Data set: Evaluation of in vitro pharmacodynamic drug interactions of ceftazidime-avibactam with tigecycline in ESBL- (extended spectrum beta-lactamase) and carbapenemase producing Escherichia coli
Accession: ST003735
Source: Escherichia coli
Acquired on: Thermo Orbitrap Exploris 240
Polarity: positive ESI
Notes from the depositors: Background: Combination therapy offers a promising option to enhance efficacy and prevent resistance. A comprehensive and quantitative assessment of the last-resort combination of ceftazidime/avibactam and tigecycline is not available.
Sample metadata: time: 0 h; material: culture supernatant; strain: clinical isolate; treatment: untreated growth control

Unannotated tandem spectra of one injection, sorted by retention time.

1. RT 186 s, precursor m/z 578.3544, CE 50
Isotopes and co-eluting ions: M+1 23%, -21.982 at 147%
#Mass  Abundance
70.0650  100
511.3572  30
62.0187  29
309.3473  26

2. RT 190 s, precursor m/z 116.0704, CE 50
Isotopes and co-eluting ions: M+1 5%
#Mass  Abundance
70.0650  100
116.0705  20

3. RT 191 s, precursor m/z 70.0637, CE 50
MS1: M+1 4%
#Mass  Abundance
70.0650  100
43.0541  1
68.0494  1

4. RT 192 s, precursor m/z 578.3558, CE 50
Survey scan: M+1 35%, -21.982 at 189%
#Mass  Abundance
70.0651  100
120.0805  47
198.1406  39
201.1862  38

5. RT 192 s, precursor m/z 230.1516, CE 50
#Mass  Abundance
70.0650  100
71.0683  51
86.0963  3

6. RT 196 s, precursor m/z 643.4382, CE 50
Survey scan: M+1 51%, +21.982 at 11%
#Mass  Abundance
70.0651  100
86.0965  85
116.0705  72
72.0804  63
185.1637  41

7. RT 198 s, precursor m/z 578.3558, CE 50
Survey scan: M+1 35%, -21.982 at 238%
#Mass  Abundance
70.0650  100
113.1078  23
352.1045  22
99.0384  21

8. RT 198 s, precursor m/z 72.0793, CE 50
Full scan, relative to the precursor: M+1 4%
#Mass  Abundance
72.0807  100
55.0541  72
57.0572  11

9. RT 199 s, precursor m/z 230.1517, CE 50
#Mass  Abundance
70.0650  100
71.0683  54
86.0962  4
72.0807  2

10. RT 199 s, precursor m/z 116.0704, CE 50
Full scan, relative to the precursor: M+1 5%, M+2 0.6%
#Mass  Abundance
70.0650  100
116.0705  21

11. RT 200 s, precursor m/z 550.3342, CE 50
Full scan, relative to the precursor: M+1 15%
#Mass  Abundance
228.4229  100
69.3153  17
69.6043  15
154.0737  15
399.0341  14
64.6525  14
202.7984  12
91.7511  12
66.3467  12

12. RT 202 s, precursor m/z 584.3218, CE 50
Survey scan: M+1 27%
#Mass  Abundance
228.4236  100
318.2010  6
71.8533  6
77.6082  6
172.7139  6
177.3396  5

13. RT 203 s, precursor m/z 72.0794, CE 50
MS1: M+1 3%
#Mass  Abundance
55.0542  100
72.0807  90
57.0572  14

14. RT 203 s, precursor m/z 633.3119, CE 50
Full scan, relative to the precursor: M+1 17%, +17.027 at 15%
#Mass  Abundance
72.0808  100
70.0651  19
171.1500  18
253.8499  16

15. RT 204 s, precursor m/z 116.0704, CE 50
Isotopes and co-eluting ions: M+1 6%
#Mass  Abundance
70.0650  100
116.0705  21

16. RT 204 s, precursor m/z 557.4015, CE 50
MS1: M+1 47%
#Mass  Abundance
70.0650  100
242.1868  53
72.0807  51
86.0963  40
283.9078  38
63.9487  36
188.8344  35

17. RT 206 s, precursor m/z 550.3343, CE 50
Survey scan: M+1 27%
#Mass  Abundance
228.4173  100
79.6718  11
118.7969  11
237.5081  10
110.9852  10
67.1511  10
65.2625  10

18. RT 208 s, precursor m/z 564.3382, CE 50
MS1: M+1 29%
#Mass  Abundance
228.4309  100
70.0651  62
228.3860  45
72.0807  36
86.0968  22
441.5994  21
75.5751  19
228.4869  19

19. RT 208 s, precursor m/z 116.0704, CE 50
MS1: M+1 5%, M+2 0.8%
#Mass  Abundance
70.0650  100
116.0705  20

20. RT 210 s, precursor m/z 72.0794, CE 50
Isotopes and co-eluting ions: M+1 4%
#Mass  Abundance
55.0541  100
72.0806  88
57.0572  14

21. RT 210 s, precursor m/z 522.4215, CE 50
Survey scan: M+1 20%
#Mass  Abundance
104.1069  100
60.0807  6

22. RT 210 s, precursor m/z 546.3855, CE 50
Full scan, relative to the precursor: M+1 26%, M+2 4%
#Mass  Abundance
72.0807  100
153.0341  26
226.0038  23
70.0654  22

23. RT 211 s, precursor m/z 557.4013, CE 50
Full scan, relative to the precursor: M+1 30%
#Mass  Abundance
70.0651  100
72.0810  75
242.1869  68
86.0965  66
351.9372  56
84.0811  55
281.8061  50
83.9053  47
225.1612  45
197.0903  44
206.9771  43
223.7634  42

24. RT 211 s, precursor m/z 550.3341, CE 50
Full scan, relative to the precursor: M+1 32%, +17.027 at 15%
#Mass  Abundance
235.1184  100
261.0531  58
73.0556  57
110.0397  56

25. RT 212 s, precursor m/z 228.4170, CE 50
#Mass  Abundance
70.0650  100
86.0964  3
211.1442  3
116.0705  2
84.0806  2

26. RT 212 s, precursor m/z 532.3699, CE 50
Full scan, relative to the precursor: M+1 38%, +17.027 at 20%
#Mass  Abundance
86.0965  100
104.1065  75
72.0809  70
143.0718  62
458.9830  57
70.0652  55
143.1185  55
216.8423  52

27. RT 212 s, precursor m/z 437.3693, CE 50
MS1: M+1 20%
#Mass  Abundance
228.4172  100
104.1071  22
50.1224  9
112.3724  9
330.2067  8

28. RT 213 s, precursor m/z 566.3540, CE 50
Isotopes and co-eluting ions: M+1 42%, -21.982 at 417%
#Mass  Abundance
228.4202  100
104.1073  73
120.0809  58
112.7634  36
158.4460  35
94.5764  35

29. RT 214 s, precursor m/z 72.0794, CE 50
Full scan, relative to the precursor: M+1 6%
#Mass  Abundance
55.0541  100
72.0807  86
57.0572  14
53.0385  2

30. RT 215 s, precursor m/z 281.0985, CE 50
#Mass  Abundance
86.0963  100
228.4096  60
228.4405  10
94.9131  4
217.4393  4
92.1215  4
75.4040  4
74.7911  4
77.7115  3

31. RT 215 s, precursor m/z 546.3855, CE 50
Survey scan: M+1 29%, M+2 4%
#Mass  Abundance
72.0808  100
171.1487  29
70.0651  27
424.2351  26
275.1094  26

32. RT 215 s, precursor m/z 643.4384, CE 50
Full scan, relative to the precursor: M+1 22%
#Mass  Abundance
70.0651  100
86.0962  98
116.0707  88
72.0806  83
72.9144  34
185.1638  33
69.0696  29

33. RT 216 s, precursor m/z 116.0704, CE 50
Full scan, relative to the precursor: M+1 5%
#Mass  Abundance
70.0650  100
116.0705  21

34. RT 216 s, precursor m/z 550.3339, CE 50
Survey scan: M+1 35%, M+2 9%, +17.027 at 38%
#Mass  Abundance
191.0595  100
95.0069  99
530.6958  82
115.0501  81

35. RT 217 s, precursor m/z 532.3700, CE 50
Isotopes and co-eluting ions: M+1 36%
#Mass  Abundance
86.0966  100
376.3818  33
114.9395  32
372.2464  31
139.8633  27
81.0694  27

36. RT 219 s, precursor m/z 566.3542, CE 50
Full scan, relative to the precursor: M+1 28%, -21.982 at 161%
#Mass  Abundance
120.0808  100
352.0745  74
294.8139  72
70.0650  72
285.2909  71
316.9421  68
142.0980  66
76.0084  59

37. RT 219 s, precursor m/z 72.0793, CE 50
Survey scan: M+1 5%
#Mass  Abundance
55.0541  100
72.0807  86
57.0572  13

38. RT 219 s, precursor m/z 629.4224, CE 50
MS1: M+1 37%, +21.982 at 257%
#Mass  Abundance
70.0650  100
429.9761  31
239.7291  26
128.0534  26

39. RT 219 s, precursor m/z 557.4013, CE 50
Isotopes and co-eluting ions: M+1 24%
#Mass  Abundance
86.0963  100
72.0808  90
242.1856  71
70.0652  56
291.7333  35
193.8369  34

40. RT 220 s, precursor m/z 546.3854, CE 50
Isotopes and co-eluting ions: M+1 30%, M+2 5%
#Mass  Abundance
72.0808  100
70.0652  38
209.2387  37
414.3317  33
82.0998  30

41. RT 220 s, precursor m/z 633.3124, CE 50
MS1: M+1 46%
#Mass  Abundance
72.0807  100
171.1503  29
518.9477  24
164.7943  21

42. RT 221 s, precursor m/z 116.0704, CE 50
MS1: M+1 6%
#Mass  Abundance
70.0650  100
116.0705  19

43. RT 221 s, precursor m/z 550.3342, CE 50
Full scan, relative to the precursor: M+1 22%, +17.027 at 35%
#Mass  Abundance
228.4041  100
228.4352  69
443.4310  27
81.6072  24
271.4026  24
62.2735  23
227.1521  22
66.6753  21

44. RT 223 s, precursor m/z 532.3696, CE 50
#Mass  Abundance
435.2598  100
197.9790  68
133.1372  63
143.1178  61

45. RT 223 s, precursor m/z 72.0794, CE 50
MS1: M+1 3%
#Mass  Abundance
55.0541  100
72.0807  82
57.0572  15

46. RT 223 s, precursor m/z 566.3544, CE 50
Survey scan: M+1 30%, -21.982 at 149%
#Mass  Abundance
228.4179  100
70.0656  12
72.0806  12
117.9139  11
111.3539  10

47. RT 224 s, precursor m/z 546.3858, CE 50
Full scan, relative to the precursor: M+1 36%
#Mass  Abundance
72.0805  100
70.0650  68
86.0964  58
165.8762  45

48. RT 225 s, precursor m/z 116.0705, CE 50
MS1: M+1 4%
#Mass  Abundance
70.0650  100
116.0705  21

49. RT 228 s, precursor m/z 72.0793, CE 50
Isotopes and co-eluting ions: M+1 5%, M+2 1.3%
#Mass  Abundance
55.0541  100
72.0807  83
57.0572  15

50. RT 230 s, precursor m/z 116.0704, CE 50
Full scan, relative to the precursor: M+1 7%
#Mass  Abundance
70.0650  100
116.0705  20

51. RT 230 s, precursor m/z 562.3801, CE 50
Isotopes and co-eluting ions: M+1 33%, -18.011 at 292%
#Mass  Abundance
70.0650  100
173.1271  95
109.8831  81
142.8694  73
89.0704  71
514.1147  69
93.8682  62

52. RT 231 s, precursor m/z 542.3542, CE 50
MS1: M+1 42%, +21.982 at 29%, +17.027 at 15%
#Mass  Abundance
70.0649  100
87.9151  72
98.9635  71
178.0015  67

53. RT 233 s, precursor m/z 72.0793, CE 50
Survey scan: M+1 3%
#Mass  Abundance
55.0541  100
72.0807  85
57.0572  13

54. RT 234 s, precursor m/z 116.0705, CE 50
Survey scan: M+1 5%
#Mass  Abundance
70.0650  100
116.0705  20

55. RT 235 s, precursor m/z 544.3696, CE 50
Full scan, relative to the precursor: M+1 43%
#Mass  Abundance
228.4242  100
70.0652  40
86.0966  14
149.4137  9
133.3499  9
66.4018  8
207.9343  8
220.5850  8

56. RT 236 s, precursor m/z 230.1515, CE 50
#Mass  Abundance
70.0650  100
71.0683  51
86.0961  3

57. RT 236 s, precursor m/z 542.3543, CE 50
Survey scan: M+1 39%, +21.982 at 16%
#Mass  Abundance
228.4031  100
228.4355  66
70.0651  26
67.2157  17

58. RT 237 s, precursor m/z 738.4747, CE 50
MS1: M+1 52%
#Mass  Abundance
213.1241  100
116.0712  30
454.7590  19
221.9427  17

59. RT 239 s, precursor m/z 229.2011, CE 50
#Mass  Abundance
70.0650  100

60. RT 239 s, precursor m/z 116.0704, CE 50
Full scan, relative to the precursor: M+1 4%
#Mass  Abundance
70.0650  100
116.0705  21

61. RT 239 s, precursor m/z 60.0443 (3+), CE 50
#Mass  Abundance
60.0443  100
43.0177  34
42.0337  3

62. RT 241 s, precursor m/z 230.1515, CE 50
#Mass  Abundance
70.0650  100
71.0683  52

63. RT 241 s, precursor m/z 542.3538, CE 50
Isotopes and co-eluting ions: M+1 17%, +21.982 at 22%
#Mass  Abundance
70.0651  100
94.9215  43
367.0229  40
396.8638  39
